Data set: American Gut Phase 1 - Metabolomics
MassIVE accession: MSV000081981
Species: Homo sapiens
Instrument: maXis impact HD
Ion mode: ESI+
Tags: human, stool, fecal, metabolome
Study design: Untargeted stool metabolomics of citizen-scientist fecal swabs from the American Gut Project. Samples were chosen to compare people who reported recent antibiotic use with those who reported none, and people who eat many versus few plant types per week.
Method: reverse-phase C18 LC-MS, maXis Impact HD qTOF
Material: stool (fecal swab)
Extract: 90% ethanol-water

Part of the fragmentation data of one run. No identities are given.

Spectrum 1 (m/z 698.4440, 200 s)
m/z = 89.0594, 133.0856, 177.1120, 679.4105, 680.4148, 696.4378, 698.4419
Rel. Int. = 27, 30, 11, 29, 9, 100, 9

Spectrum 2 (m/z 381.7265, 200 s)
m/z = 87.0422, 89.0594, 131.0696, 133.0858, 134.0879, 144.0770, 145.0168, 161.0641, 163.0269, 166.0906, 177.1131, 188.1041, 189.0438, 196.0877, 207.0537, 210.1161, 218.0992, 221.1382, 232.1299, 233.0693, 240.1114, 251.0792, 254.1438, 262.1252, 277.0945, 321.1235, 351.2024, 359.1832, 359.6859, 362.7243, 373.2148, 373.7160
Rel. Int. = 5, 100, 5, 63, 5, 37, 8, 5, 7, 48, 27, 39, 13, 5, 13, 29, 11, 12, 17, 20, 8, 9, 11, 4, 12, 7, 5, 16, 6, 9, 38, 13

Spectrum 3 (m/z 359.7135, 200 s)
m/z = 80.0542, 87.0428, 89.0592, 102.0672, 124.0809, 133.0855, 146.0941, 155.0992, 168.1076, 177.1121, 199.1260, 221.1379
Rel. Int. = 13, 6, 100, 20, 18, 81, 8, 22, 5, 37, 9, 9

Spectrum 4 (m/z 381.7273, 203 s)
m/z = 87.0433, 89.0592, 90.0626, 103.0376, 124.0818, 133.0857, 134.0885, 144.0765, 155.1002, 166.0898, 177.1117, 188.1031, 189.0427, 199.1241, 210.1170, 221.1399, 232.1290, 233.0694, 254.1416, 276.1568, 277.0956, 351.2025, 359.1823, 362.2226, 362.7268, 373.2136, 373.7148, 374.2169
Rel. Int. = 5, 100, 5, 5, 5, 76, 7, 41, 7, 62, 40, 57, 5, 7, 29, 10, 22, 6, 13, 6, 5, 4, 5, 13, 7, 50, 17, 5

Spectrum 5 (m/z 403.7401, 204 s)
m/z = 87.0430, 89.0592, 90.0627, 131.0697, 133.0856, 134.0896, 144.0770, 155.1008, 166.0901, 177.1119, 188.1035, 189.0446, 199.1257, 207.0540, 210.1166, 218.1005, 221.1376, 232.1293, 233.0711, 240.1124, 243.1525, 251.0791, 254.1437, 276.1557, 277.0971, 381.1987, 381.6989, 384.2370, 384.7372, 395.2273, 395.7298, 396.2310
Rel. Int. = 5, 100, 5, 4, 83, 5, 48, 6, 62, 46, 52, 7, 8, 8, 37, 5, 16, 21, 10, 6, 7, 7, 19, 12, 6, 11, 5, 17, 11, 57, 21, 8

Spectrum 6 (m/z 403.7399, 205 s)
m/z = 87.0436, 89.0592, 90.0631, 131.0705, 133.0858, 134.0885, 144.0771, 155.0989, 166.0900, 177.1122, 188.1036, 189.0420, 199.1248, 207.0535, 210.1171, 221.1388, 232.1299, 233.0692, 251.0789, 254.1424, 265.1652, 276.1573, 277.0966, 381.1965, 384.2375, 384.7430, 395.2285, 395.7291
Rel. Int. = 5, 100, 6, 5, 77, 6, 34, 7, 52, 35, 38, 5, 7, 8, 34, 15, 19, 9, 6, 17, 6, 6, 7, 8, 18, 10, 53, 12

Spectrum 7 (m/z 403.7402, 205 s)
m/z = 87.0438, 89.0592, 90.0628, 102.0680, 133.0856, 134.0890, 144.0768, 155.0995, 166.0900, 177.1120, 188.1037, 199.1249, 207.0555, 210.1169, 221.1389, 232.1297, 233.0703, 243.1504, 254.1433, 265.1632, 276.1551, 298.1674, 373.2207, 381.1963, 384.2363, 384.7393, 385.2417, 392.7495, 393.2485, 395.2274, 395.7295, 396.2298
Rel. Int. = 4, 100, 6, 5, 88, 7, 43, 6, 59, 48, 63, 9, 5, 39, 23, 26, 6, 6, 22, 7, 8, 4, 4, 4, 21, 13, 4, 5, 5, 73, 25, 8

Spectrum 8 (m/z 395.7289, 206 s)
m/z = 87.0431, 89.0592, 90.0628, 131.0701, 133.0856, 134.0884, 144.0768, 155.0995, 166.0898, 175.0964, 177.1118, 178.1143, 188.1036, 210.1168, 221.1382, 232.1309, 254.1437, 393.2106
Rel. Int. = 4, 100, 5, 4, 76, 10, 64, 4, 60, 4, 37, 6, 40, 23, 13, 9, 6, 4

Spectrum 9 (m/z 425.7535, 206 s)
m/z = 87.0435, 89.0593, 133.0854, 134.0877, 144.0771, 155.0992, 166.0901, 177.1116, 178.1156, 188.1031, 189.0444, 199.1263, 210.1159, 221.1376, 232.1305, 233.0700, 243.1553, 254.1423, 265.1653, 276.1549, 373.2169, 395.2256, 403.2099, 406.2507, 406.7523, 414.7642, 417.2413, 417.7418, 418.2422
Rel. Int. = 5, 100, 81, 6, 38, 7, 38, 41, 4, 49, 6, 6, 34, 25, 32, 5, 4, 16, 6, 8, 5, 6, 4, 18, 11, 6, 69, 22, 7

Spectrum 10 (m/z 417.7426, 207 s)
m/z = 89.0591, 90.0626, 124.0792, 133.0855, 134.0897, 144.0767, 155.0999, 166.0898, 177.1125, 178.1158, 188.1033, 210.1159, 221.1394, 232.1290, 254.1432, 265.1646, 417.7411
Rel. Int. = 100, 8, 4, 76, 8, 44, 6, 54, 32, 4, 38, 18, 10, 13, 4, 5, 4

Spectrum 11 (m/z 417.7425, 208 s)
m/z = 89.0593, 90.0620, 133.0858, 134.0892, 144.0774, 166.0903, 175.0975, 177.1120, 178.1148, 188.1037, 210.1171, 221.1382, 232.1295, 254.1444
Rel. Int. = 100, 5, 66, 7, 33, 44, 4, 32, 5, 37, 18, 10, 10, 4

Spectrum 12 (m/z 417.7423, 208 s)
m/z = 80.0530, 89.0593, 90.0627, 102.0674, 133.0857, 134.0894, 144.0770, 155.0986, 166.0900, 177.1121, 178.1167, 188.1024, 199.1267, 210.1163, 221.1414, 232.1310, 265.1603
Rel. Int. = 5, 100, 8, 4, 70, 6, 45, 5, 54, 37, 5, 34, 4, 18, 10, 12, 4

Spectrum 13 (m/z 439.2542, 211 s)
m/z = 87.0443, 89.0591, 90.0624, 102.0674, 124.0810, 133.0858, 134.0888, 144.0768, 146.0950, 155.0986, 166.0905, 175.0956, 177.1120, 188.1028, 199.1262, 210.1167, 221.1394, 232.1300, 243.1517, 254.1441, 265.1630, 428.2646, 437.2368, 439.2519
Rel. Int. = 4, 100, 4, 7, 7, 85, 4, 29, 5, 13, 40, 4, 53, 29, 16, 18, 22, 10, 7, 6, 6, 6, 13, 9

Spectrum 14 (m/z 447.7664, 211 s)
m/z = 80.0544, 87.0428, 89.0592, 124.0795, 133.0853, 134.0911, 144.0775, 155.0979, 166.0896, 177.1125, 178.1163, 188.1035, 199.1279, 210.1154, 221.1373, 232.1292, 243.1510, 254.1383, 265.1664, 276.1544, 417.2405, 428.2610, 428.7644, 436.7762, 437.2805, 439.2538, 439.7528, 440.2542
Rel. Int. = 6, 7, 100, 4, 83, 4, 21, 9, 32, 39, 5, 38, 10, 32, 21, 21, 13, 15, 4, 10, 7, 9, 10, 8, 5, 60, 23, 6

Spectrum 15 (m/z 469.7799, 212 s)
m/z = 89.0593, 109.0992, 124.0801, 127.1138, 133.0855, 134.0887, 144.0764, 155.0983, 166.0898, 177.1124, 188.1025, 199.1254, 210.1176, 221.1380, 232.1303, 243.1534, 251.0827, 254.1427, 265.1619, 276.1550, 287.1439, 309.1918, 450.2764, 450.7691, 451.2747, 458.7873, 459.2785, 461.2675, 461.7693, 462.2690
Rel. Int. = 100, 5, 5, 6, 98, 9, 28, 8, 34, 52, 32, 17, 29, 22, 30, 9, 6, 14, 14, 12, 5, 5, 10, 5, 5, 15, 6, 63, 34, 9

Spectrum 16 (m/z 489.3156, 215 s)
m/z = 89.0590, 102.0681, 124.0810, 133.0856, 134.0912, 144.0768, 166.0891, 177.1114, 188.1026, 189.0402, 199.1267, 210.1159, 221.1386, 230.1528, 232.1321, 243.1517, 250.1068, 254.1425, 265.1626, 276.1539, 277.0936, 283.1726, 298.1767, 309.1935, 461.2638, 472.2834, 472.7914, 480.8008, 481.3052, 481.8143, 483.2802, 483.7836, 487.2597, 489.3143
Rel. Int. = 94, 8, 8, 100, 10, 14, 32, 58, 26, 5, 13, 18, 12, 6, 19, 10, 4, 17, 12, 7, 4, 5, 8, 5, 8, 19, 12, 30, 8, 5, 42, 23, 6, 5

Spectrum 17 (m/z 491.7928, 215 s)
m/z = 89.0586, 90.0632, 102.0681, 122.0656, 133.0853, 144.0765, 155.1001, 166.0908, 175.0945, 177.1123, 188.1049, 193.0482, 199.1280, 210.1156, 221.1365, 232.1303, 243.1545, 254.1452, 265.1634, 276.1563, 283.1691, 309.1959, 342.1888, 461.2686, 461.7699, 472.2911, 472.7887, 480.8023, 481.3075, 483.2798, 483.7865, 484.2755
Rel. Int. = 66, 7, 11, 4, 100, 24, 11, 21, 5, 39, 25, 7, 8, 27, 16, 23, 6, 23, 7, 11, 5, 8, 5, 7, 4, 15, 6, 23, 11, 55, 32, 5

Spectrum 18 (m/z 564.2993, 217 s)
m/z = 89.0596, 90.0627, 133.0854, 170.1242, 177.1100, 220.1198, 393.2065, 394.2086, 451.2150, 452.2163, 453.2168, 544.3231, 545.3199, 547.3343, 548.3333, 556.3555, 562.2103, 564.2995
Rel. Int. = 7, 1, 11, 1, 4, 1, 7, 2, 33, 9, 2, 1, 2, 9, 3, 1, 2, 100

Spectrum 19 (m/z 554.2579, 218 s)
m/z = 89.0581, 133.0844, 137.0553, 141.0918, 170.1139, 179.0722, 187.0857, 190.2334, 191.1068, 199.1131, 216.1213, 277.1106, 285.0344, 349.1832, 406.2017, 407.1897, 408.1906, 454.9603, 471.2788, 495.1997, 510.2932, 534.2651, 537.2642, 538.2841, 552.1753, 552.3065, 554.2549
Rel. Int. = 3, 2, 2, 2, 5, 2, 6, 2, 2, 2, 5, 2, 2, 10, 2, 42, 10, 2, 2, 2, 4, 3, 2, 2, 2, 2, 100

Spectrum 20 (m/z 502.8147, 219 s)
m/z = 87.0428, 89.0593, 102.0684, 103.0366, 117.0914, 124.0821, 133.0852, 134.0891, 135.0998, 144.0782, 155.0984, 166.0889, 177.1128, 188.1042, 199.1238, 210.1176, 221.1384, 222.1397, 232.1306, 243.1558, 265.1671, 276.1553, 309.1922, 353.2220, 494.3034, 501.2704
Rel. Int. = 16, 100, 7, 6, 5, 9, 100, 8, 4, 9, 13, 30, 82, 21, 21, 25, 34, 6, 6, 20, 7, 5, 8, 4, 5, 8

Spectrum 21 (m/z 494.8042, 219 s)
m/z = 87.0431, 89.0590, 99.0797, 111.0731, 117.0940, 124.0822, 126.0934, 133.0867, 146.0951, 155.0974, 177.1108, 193.0495, 199.1234, 210.1194, 221.1418, 232.1332, 243.0827, 249.0790, 303.1336, 349.0619
Rel. Int. = 4, 79, 6, 5, 6, 8, 4, 100, 9, 9, 58, 7, 29, 7, 8, 5, 6, 5, 4, 5

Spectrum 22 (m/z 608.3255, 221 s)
m/z = 87.0418, 89.0588, 99.0797, 133.0888, 177.1081, 254.1426, 271.1394, 278.1173, 285.1635, 301.1480, 342.1263, 343.1657, 344.1749, 379.8239, 437.2349, 462.4965, 466.2308, 467.2223, 467.2449, 468.2631, 484.2613, 488.5170, 492.7848, 494.2411, 495.2414, 496.2443, 497.2440, 499.3283, 537.2871, 588.3457, 589.3027, 591.3555, 602.9263, 605.3384, 606.3379, 608.3270
Rel. Int. = 3, 6, 4, 11, 4, 5, 4, 4, 3, 4, 3, 3, 5, 3, 10, 4, 6, 3, 4, 3, 4, 4, 3, 4, 48, 12, 3, 3, 3, 3, 9, 20, 3, 6, 3, 100

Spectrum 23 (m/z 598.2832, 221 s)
m/z = 133.0873, 170.1165, 199.1253, 393.2090, 394.2200, 450.2307, 451.2139, 452.2192, 453.2179, 578.3054, 598.2842
Rel. Int. = 2, 1, 2, 10, 2, 2, 28, 7, 2, 2, 100

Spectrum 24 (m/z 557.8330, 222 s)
m/z = 89.0592, 90.0638, 124.0783, 131.0695, 133.0858, 144.0773, 166.0904, 177.1121, 188.1024, 199.1235, 210.1165, 221.1391, 232.1314, 243.1523, 254.1401, 265.1645, 276.1550, 298.1731, 342.1969, 391.1974, 538.3323, 538.8306, 546.8394, 547.3401, 547.8467, 549.3215, 549.8214, 550.3231, 555.2131, 555.3555, 555.8024, 555.8582, 557.8315
Rel. Int. = 100, 7, 7, 6, 85, 13, 25, 52, 14, 7, 19, 23, 23, 6, 20, 8, 15, 14, 7, 6, 11, 11, 27, 25, 6, 70, 24, 10, 7, 25, 7, 19, 69

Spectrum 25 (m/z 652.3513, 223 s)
m/z = 89.0585, 119.0148, 133.0852, 134.0913, 145.0508, 156.0738, 165.0806, 174.9460, 177.1108, 180.1000, 198.0694, 228.9665, 233.0705, 242.0634, 244.1151, 259.0357, 307.1745, 420.2152, 427.6938, 470.2168, 481.1875, 481.2586, 482.2794, 485.1383, 511.2215, 539.1733, 539.2666, 540.2682, 561.8929, 586.3654, 632.3765, 635.3793, 649.3842, 649.9369, 650.3004, 652.3508
Rel. Int. = 8, 2, 4, 2, 2, 2, 4, 3, 5, 3, 2, 2, 2, 3, 2, 2, 3, 2, 3, 2, 3, 13, 8, 2, 2, 4, 44, 16, 2, 3, 6, 12, 3, 3, 2, 100

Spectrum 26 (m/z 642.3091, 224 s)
m/z = 133.0856, 199.0956, 205.1033, 437.2364, 438.2475, 494.2541, 495.2424, 496.2454, 622.3397, 642.3096
Rel. Int. = 3, 2, 2, 12, 2, 2, 39, 10, 2, 100

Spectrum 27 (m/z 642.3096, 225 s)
m/z = 110.0981, 121.0846, 174.1278, 246.1547, 296.1824, 367.2053, 394.9829, 411.1917, 415.7521, 437.1948, 437.2371, 490.1837, 495.2404, 496.2399, 497.2385, 596.3052, 598.3387, 622.3406, 623.3326, 639.2911, 639.3770, 640.3134, 642.3086
Rel. Int. = 2, 2, 2, 2, 2, 2, 2, 2, 3, 2, 9, 2, 43, 8, 3, 2, 3, 3, 3, 2, 2, 2, 100

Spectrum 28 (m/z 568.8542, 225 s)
m/z = 80.0516, 89.0143, 89.0582, 103.0745, 118.0681, 124.0803, 131.0697, 133.0851, 134.0889, 144.0779, 146.0948, 162.0760, 166.0939, 177.1121, 180.0831, 190.1231, 199.1213, 219.1265, 221.1411, 223.1621, 225.1046, 230.1477, 232.1298, 254.1385, 265.1809, 286.1301, 318.2067, 395.0191, 489.5864, 530.3166, 534.9629, 542.2902, 560.2695, 560.3494, 566.3648, 567.2906
Rel. Int. = 11, 12, 92, 17, 12, 16, 17, 84, 16, 27, 13, 14, 25, 100, 18, 12, 26, 24, 41, 11, 13, 20, 28, 11, 26, 11, 17, 11, 11, 11, 15, 12, 11, 15, 14, 34

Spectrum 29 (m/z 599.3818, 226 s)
m/z = 89.0600, 90.0629, 122.0643, 133.0854, 144.0818, 165.0530, 166.0952, 177.1109, 178.1184, 188.1054, 210.1140, 221.1364, 232.1290, 254.1422, 287.1541, 298.1706, 315.2496, 371.3046, 501.3770, 582.8569, 590.8715, 591.2281, 591.3698, 591.8769, 593.3442, 593.8547, 594.3461, 596.3170, 597.2547, 597.3137, 599.3890
Rel. Int. = 81, 11, 12, 100, 14, 9, 27, 64, 11, 13, 16, 28, 22, 34, 13, 14, 9, 10, 15, 10, 63, 9, 42, 9, 57, 23, 22, 11, 15, 15, 32

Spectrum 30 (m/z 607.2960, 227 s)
m/z = 89.0585, 133.0856, 149.0252, 155.1000, 177.1116, 193.0488, 194.0548, 199.1270, 221.1405, 237.0799, 325.1235, 466.2405, 604.3380, 604.8370, 605.3378, 607.2930
Rel. Int. = 37, 43, 18, 7, 26, 100, 12, 8, 12, 8, 7, 6, 28, 30, 12, 21
